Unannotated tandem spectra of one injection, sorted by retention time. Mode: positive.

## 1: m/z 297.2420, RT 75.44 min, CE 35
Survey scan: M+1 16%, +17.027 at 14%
strong (>30%): 279.184
medium (5-30%): 239.251 260.983 197.074
weak (<5%): 221.147 251.196 237.234 199.054 139.063 183.026 98.953 288.264 209.068 121.075 185.057 207.140 96.971 194.899 211.136 152.979 147.057 279.836 137.005 168.983 108.975

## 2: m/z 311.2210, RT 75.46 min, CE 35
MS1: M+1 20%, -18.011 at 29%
strong (>30%): 293.180
weak (<5%): 283.146 265.215 253.202 197.234 193.106 239.211 269.287 235.279 209.171 241.017 183.085 255.034 155.042 149.025 139.072

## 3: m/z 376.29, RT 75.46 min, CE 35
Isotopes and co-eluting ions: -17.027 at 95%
strong (>30%): 359.106 341.342 358.030 313.363 326.703
medium (5-30%): 307.132 346.233 187.225 291.300 166.860 367.198 335.052 169.036 165.070 135.178 276.218 271.284 245.214 144.157 206.998
weak (<5%): 286.273 277.276 177.056 327.347 209.109 234.080 213.190 344.971

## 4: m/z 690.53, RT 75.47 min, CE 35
strong (>30%): 644.131 653.354 367.249 654.495 662.317 629.696 559.140 414.382 672.681
medium (5-30%): 603.366 276.167 609.537 453.374 382.267 642.708 462.442

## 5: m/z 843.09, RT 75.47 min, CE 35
strong (>30%): 815.236 775.112 806.925 783.980 620.733 291.072 798.667
medium (5-30%): 365.377 656.283 679.618 825.773 765.132

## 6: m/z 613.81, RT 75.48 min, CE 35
strong (>30%): 595.325 596.145 568.338 537.433 395.722 523.079
medium (5-30%): 605.327 545.993 576.954 207.200 589.117 495.358 437.156 407.448 477.555 413.505

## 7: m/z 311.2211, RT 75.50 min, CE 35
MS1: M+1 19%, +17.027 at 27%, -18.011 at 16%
strong (>30%): 293.286
medium (5-30%): 270.003 267.054 142.914 253.184 224.964 181.140 222.175
weak (<5%): 241.069 182.998 223.221 235.002 155.142 205.159 141.050 208.772

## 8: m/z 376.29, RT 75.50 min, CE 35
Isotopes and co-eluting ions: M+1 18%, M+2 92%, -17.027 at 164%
strong (>30%): 359.158 341.301 327.082 358.404
medium (5-30%): 297.074 320.100 267.216 123.131 299.123 286.233 367.226 235.276 345.198 313.201 282.028 171.974 305.374 291.133 169.155 330.282 275.147
weak (<5%): 161.194 276.908 249.144

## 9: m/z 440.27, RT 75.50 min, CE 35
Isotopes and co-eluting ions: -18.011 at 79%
strong (>30%): 422.229 409.372 353.350 377.229 370.440
medium (5-30%): 342.125 419.375 224.980 381.284 313.123 423.151 425.235 217.114 139.124 227.245 183.150 188.936 379.076 327.099 399.403 408.261 213.271 374.188 138.180 218.018 390.706 172.985 389.024 163.071 254.007 297.998 366.251 141.047 273.338

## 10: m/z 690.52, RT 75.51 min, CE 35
strong (>30%): 672.243 293.347 561.454 546.327 388.708

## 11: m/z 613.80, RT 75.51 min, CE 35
strong (>30%): 414.836 570.438 595.456 574.103 528.013 335.256 597.352 596.515 521.169 568.408
medium (5-30%): 565.536 567.480 491.375 325.403 553.433 295.023 509.517 407.095 441.109 559.445 578.346 540.251 314.996

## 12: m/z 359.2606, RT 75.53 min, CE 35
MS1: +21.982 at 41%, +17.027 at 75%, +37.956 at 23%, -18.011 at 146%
strong (>30%): 341.197
medium (5-30%): 251.172 265.269
weak (<5%): 310.102 313.219 323.079 247.196 145.165 298.036 342.031 172.865 339.129 205.159 152.959 227.002 323.728 253.219 280.821 127.102 328.040 155.175

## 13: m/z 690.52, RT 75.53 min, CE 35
strong (>30%): 644.631 553.514 258.158 654.088 680.738 490.041 628.354 657.105 309.268 613.364 455.226 286.343 673.428 386.393 329.309
medium (5-30%): 421.275 479.182 251.211 566.434 523.266 488.441 647.716

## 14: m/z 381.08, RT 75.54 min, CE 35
strong (>30%): 363.315
medium (5-30%): 362.349 349.009 339.741 337.195 364.234 350.269 307.193
weak (<5%): 279.128 316.304 167.163 265.031 290.744 221.221 330.790 196.167 266.702 174.956 131.023 137.131 312.967 320.033 157.069 226.046 322.164 145.054 292.207 189.984 351.356 357.247 309.198 305.925 323.068 209.997 247.142 269.229

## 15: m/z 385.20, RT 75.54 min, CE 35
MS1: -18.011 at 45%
strong (>30%): 367.353 297.070 366.368 349.289
medium (5-30%): 339.905 344.207 153.019 255.294 311.323 351.121 181.221 283.248 247.908 309.093 305.119 292.915 240.965 195.234 321.202 210.967 239.277 327.969 273.143 368.144 325.381 213.058
weak (<5%): 227.997 334.387 207.129 152.135 263.129 175.022 232.954 299.291 237.220 179.002

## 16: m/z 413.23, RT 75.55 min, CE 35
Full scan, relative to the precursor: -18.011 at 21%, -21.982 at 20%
strong (>30%): 395.277
medium (5-30%): 237.223 403.806 271.214 301.217 339.167 324.999 227.121 265.189 319.296 326.232 350.396 251.176 367.449 257.178 354.090 241.223 211.988 297.232 123.102 371.898 309.319 293.049 255.140
weak (<5%): 283.296 116.963 339.910 239.781 253.791 233.296 239.168 298.937 317.393 267.268 284.177 133.035

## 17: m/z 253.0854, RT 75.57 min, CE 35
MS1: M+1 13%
strong (>30%): 150.995 235.068
medium (5-30%): 217.238 238.162 225.178 167.082 196.958 135.113 122.964 194.173 129.094 151.933 226.265
weak (<5%): 99.122 165.155 239.052 211.223 189.152 146.850 168.962 105.024 171.035 133.046 212.023 154.049 111.095 185.181 94.906 195.223 162.838 196.244

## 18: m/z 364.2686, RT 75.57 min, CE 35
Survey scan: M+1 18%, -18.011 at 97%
strong (>30%): 305.168 347.205 346.198
medium (5-30%): 277.343 315.036 203.069 320.324 165.124 257.197 143.171 259.120 319.180 218.946 121.082 225.235 137.019 329.385 149.083 122.995 275.185 287.055 135.137
weak (<5%): 327.321 133.130 295.313 179.199 251.247 213.101 175.037 337.135 185.147 333.067 199.253 278.973 186.058 323.069

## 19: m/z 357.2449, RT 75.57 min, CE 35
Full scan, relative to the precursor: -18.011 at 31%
strong (>30%): 341.268
medium (5-30%): 251.224 313.115 341.993 132.974
weak (<5%): 265.148 121.020 233.266 218.156 248.220 331.142 310.219 173.060 285.349 225.073 284.138 261.233 323.156 317.791 275.922 328.251 157.019 175.212 267.259

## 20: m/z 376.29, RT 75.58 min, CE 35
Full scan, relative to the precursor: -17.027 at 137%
strong (>30%): 341.131 359.148 358.161
medium (5-30%): 326.947 346.177 289.040 224.762 136.978 345.137 195.026 213.160 291.109 310.368 309.346 369.901 155.131 257.041
weak (<5%): 183.171 160.956 253.152 181.095 167.838 300.903 313.133 156.997 245.270 123.114 236.288

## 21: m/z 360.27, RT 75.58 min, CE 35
strong (>30%): 342.362 343.219 293.303 338.414
medium (5-30%): 307.021 275.323 341.695 197.126 223.143 203.091 311.155 137.022 225.260 266.281 328.887 351.173 261.082 237.169 323.194 207.211 329.814 251.156 191.089 324.833 221.152 144.977 271.309 211.052 122.890 269.195 239.189 193.244 297.234
weak (<5%): 138.959 179.127 146.971

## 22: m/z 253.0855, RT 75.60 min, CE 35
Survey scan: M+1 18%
strong (>30%): 151.024 235.218 225.079
medium (5-30%): 217.244 238.050 197.099 128.918 152.022 211.116 123.089 157.009 223.123 193.067
weak (<5%): 180.913 147.154 168.903 179.018 207.073 76.986 153.125 164.886 110.974 161.114 112.059

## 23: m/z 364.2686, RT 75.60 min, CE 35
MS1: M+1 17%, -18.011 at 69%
strong (>30%): 305.134 347.192 346.039
medium (5-30%): 343.209 329.064 191.097 165.079 319.275 149.156 133.062 237.063 224.995 291.974 135.026 154.978 137.069 333.012 222.862 221.257 275.203 328.120 153.196 296.890 113.050 202.774 301.069
weak (<5%): 344.681 320.958 195.151 197.105 110.994 104.882 264.302 259.211 271.307 123.127

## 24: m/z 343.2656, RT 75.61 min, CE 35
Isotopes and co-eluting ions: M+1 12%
strong (>30%): 325.343
weak (<5%): 307.281

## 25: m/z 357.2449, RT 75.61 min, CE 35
strong (>30%): 341.349
medium (5-30%): 323.285
weak (<5%): 238.085 313.266 317.896 342.242 147.103 325.360

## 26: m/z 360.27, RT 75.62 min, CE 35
strong (>30%): 342.241 343.170
medium (5-30%): 179.136 275.241 151.073 324.217 325.154 196.840 311.106 203.223 161.043 307.280 252.924 210.974 238.773 288.963 171.200 272.274 169.091
weak (<5%): 292.984 241.180 300.214 223.255 148.835 269.136 164.796 309.175 137.015 174.040 283.948 189.134

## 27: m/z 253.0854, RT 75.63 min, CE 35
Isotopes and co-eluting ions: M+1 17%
strong (>30%): 151.009 235.120
medium (5-30%): 225.176 197.173 217.218 152.084 179.188 195.204 171.171 238.265 210.044
weak (<5%): 128.943 166.022 121.084 175.206 212.242 184.978 231.743 224.059 134.856 104.931 165.201 186.125 211.122 194.038 169.104 239.239 197.961 109.026 156.985

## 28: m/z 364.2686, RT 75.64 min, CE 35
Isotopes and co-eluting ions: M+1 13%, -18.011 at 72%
strong (>30%): 346.150 347.081 305.291
medium (5-30%): 140.989 149.044 202.992 151.087 219.120 163.037 322.951 335.045 297.211 204.956 177.152 171.139 235.215 156.080 178.995 123.106 275.085 291.951 172.099 114.895 328.835 185.135 306.844 274.232
weak (<5%): 306.035 153.183 201.153 303.345 298.962 152.141 300.143 309.979 107.128

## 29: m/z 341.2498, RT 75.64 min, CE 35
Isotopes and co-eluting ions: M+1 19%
strong (>30%): 323.224
medium (5-30%): 295.281 245.163
weak (<5%): 163.190 299.200 185.086 205.062 121.153

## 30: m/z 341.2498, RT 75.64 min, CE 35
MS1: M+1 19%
strong (>30%): 325.306
weak (<5%): 307.349 312.032 247.242 297.059

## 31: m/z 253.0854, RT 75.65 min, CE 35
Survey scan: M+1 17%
strong (>30%): 150.924 235.267 236.247 151.900
medium (5-30%): 239.227 225.128 238.210 217.113 153.102 226.158 197.163 110.991 195.159 141.835 237.175 211.214 218.213
weak (<5%): 117.127 210.232 206.050 121.112 81.068 141.029 161.970 224.256

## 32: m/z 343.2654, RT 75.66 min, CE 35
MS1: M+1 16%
strong (>30%): 325.256
weak (<5%): 301.260 284.760 294.294 212.141 213.217 222.857 282.769

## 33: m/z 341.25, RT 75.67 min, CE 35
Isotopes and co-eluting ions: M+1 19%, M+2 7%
strong (>30%): 323.253
medium (5-30%): 247.285
weak (<5%): 305.191 135.059 142.965 120.936 149.096 241.177 161.073 299.332 271.233 295.206 182.910 210.915 132.862 168.827 157.121 186.992

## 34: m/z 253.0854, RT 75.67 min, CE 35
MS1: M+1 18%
strong (>30%): 151.010 152.014
medium (5-30%): 217.091 238.089 225.184 197.960 236.182 128.942 196.854 239.121 175.141 208.136 177.184 109.037 218.967 104.053 211.003 146.861
weak (<5%): 102.981 129.895 152.886 114.072 236.901 213.063 206.161 107.885

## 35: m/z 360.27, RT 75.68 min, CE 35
strong (>30%): 275.342 293.313 325.319 221.228 223.221 311.009 289.272 251.205 161.203 257.019 237.025 329.302 332.370
medium (5-30%): 229.233 145.051 315.260 197.073 134.921 251.863 175.000 239.209 283.355 276.055 215.166 253.254 119.845 307.158 209.105 158.942 211.269 187.064 269.179 149.099 246.241 150.932 266.256

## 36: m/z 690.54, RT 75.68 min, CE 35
strong (>30%): 618.854 623.328 487.195 671.427
medium (5-30%): 560.120 673.018 649.036

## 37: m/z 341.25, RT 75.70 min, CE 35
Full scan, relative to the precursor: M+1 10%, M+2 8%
strong (>30%): 323.341
medium (5-30%): 247.225
weak (<5%): 295.317 146.887 299.270 163.072 173.151 135.023 313.284 240.186 210.802 174.926 223.226 120.912

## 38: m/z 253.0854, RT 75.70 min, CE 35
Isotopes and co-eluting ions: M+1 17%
strong (>30%): 253.087
medium (5-30%): 151.050 235.192 152.018 238.060
weak (<5%): 128.888 239.092 226.022 225.221 237.158 167.047 195.191 218.170 211.061 207.146 209.886 208.217 81.071 157.191 196.996 115.071 154.857 194.154 141.010

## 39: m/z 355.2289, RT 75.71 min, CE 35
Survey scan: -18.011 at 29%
strong (>30%): 337.194
medium (5-30%): 313.887 319.276
weak (<5%): 225.054 255.244 331.135 313.196 243.156 189.147 309.254 331.803 338.882 207.132 240.150 261.167 267.097 291.043 201.254 326.917 311.361 233.290 245.218 297.212 197.238 299.346 209.197

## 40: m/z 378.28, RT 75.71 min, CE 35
strong (>30%): 360.260 361.140
medium (5-30%): 329.151 183.149 123.123 342.237 288.971 342.912 138.969 144.903 357.304 250.136 162.932 263.135 346.946 219.186 234.231 295.084 170.987 165.064 133.133 293.183 126.994 327.188 299.684 336.126 180.970 110.992 211.148 331.893
weak (<5%): 161.053 333.338 305.895 149.141 118.965 236.902

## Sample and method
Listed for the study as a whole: food metagenome, blank sample
Instrument: LTQ-FT (Thermo Fisher Scientific)
This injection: food: Yogurt; organism: food metagenome
Title: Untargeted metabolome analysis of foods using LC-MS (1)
